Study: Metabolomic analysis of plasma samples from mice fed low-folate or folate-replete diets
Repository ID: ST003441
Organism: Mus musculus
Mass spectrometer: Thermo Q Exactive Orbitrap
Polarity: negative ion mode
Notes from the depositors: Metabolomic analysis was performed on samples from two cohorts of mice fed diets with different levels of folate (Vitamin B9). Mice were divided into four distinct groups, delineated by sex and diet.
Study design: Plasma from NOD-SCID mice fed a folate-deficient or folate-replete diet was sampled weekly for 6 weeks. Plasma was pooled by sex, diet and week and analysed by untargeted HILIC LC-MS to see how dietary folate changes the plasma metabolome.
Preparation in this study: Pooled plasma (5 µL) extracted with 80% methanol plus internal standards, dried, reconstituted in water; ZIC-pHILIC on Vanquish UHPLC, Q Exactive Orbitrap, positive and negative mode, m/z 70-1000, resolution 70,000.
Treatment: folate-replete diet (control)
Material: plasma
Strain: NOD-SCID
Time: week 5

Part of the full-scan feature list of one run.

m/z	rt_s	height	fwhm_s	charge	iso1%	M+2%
188.003	203	4.0e4	11	-	-	-
174.056	204	7.8e4	16	-	-	-
224.033	204	4.1e4	14	-	-	-
227.104	204	3.4e4	34	-	-	-
413.140	205	4.5e4	16	-	-	-
158.062	205	3.3e4	20	-	-	-
376.935	205	3.2e4	8	-	-	-
172.062	205	2.6e4	66	-	-	-
130.067	207	3.1e4	17	-	-	-
453.995	208	6.2e4	16	-	-	-
96.960	208	4.2e4	13	-	-	-
169.000	208	3.4e4	17	-	-	-
298.957	208	2.5e4	7	-	-	-
218.998	209	2.2e4	7	-	-	-
233.925	210	2.7e4	78	-	-	-
158.119	210	2.4e4	22	-	-	-
401.158	213	8.0e4	35	-	-	-
139.077	213	6.3e4	16	-	-	-
261.089	213	4.9e4	25	-	-	-
231.078	214	7.1e4	20	-	-	-
282.984	214	5.7e4	14	-	-	-
319.133	214	3.5e4	55	-	-	-
219.172	214	3.4e4	26	-	-	-
284.089	214	2.8e4	19	-	-	-
210.114	214	2.7e4	99	-	-	-
104.072	214	2.4e4	12	-	-	-
227.068	214	2.2e4	14	-	-	-
138.056	215	7.1e4	26	-	-	-
343.163	215	4.5e4	30	-	-	-
141.003	215	2.4e4	64	-	-	-
395.870	215	2.2e4	42	-	-	-
237.092	216	3.0e4	37	-	-	-
168.031	216	2.2e4	29	-	-	-
186.057	216	2.1e4	13	-	-	-
180.034	217	9.7e4	19	-	-	-
291.092	217	6.8e4	58	-	-	-
210.089	217	2.8e4	19	-	-	-
279.164	217	2.7e4	77	-	-	-
202.109	219	5.3e4	30	-	-	-
474.844	219	4.7e4	52	-	-	-
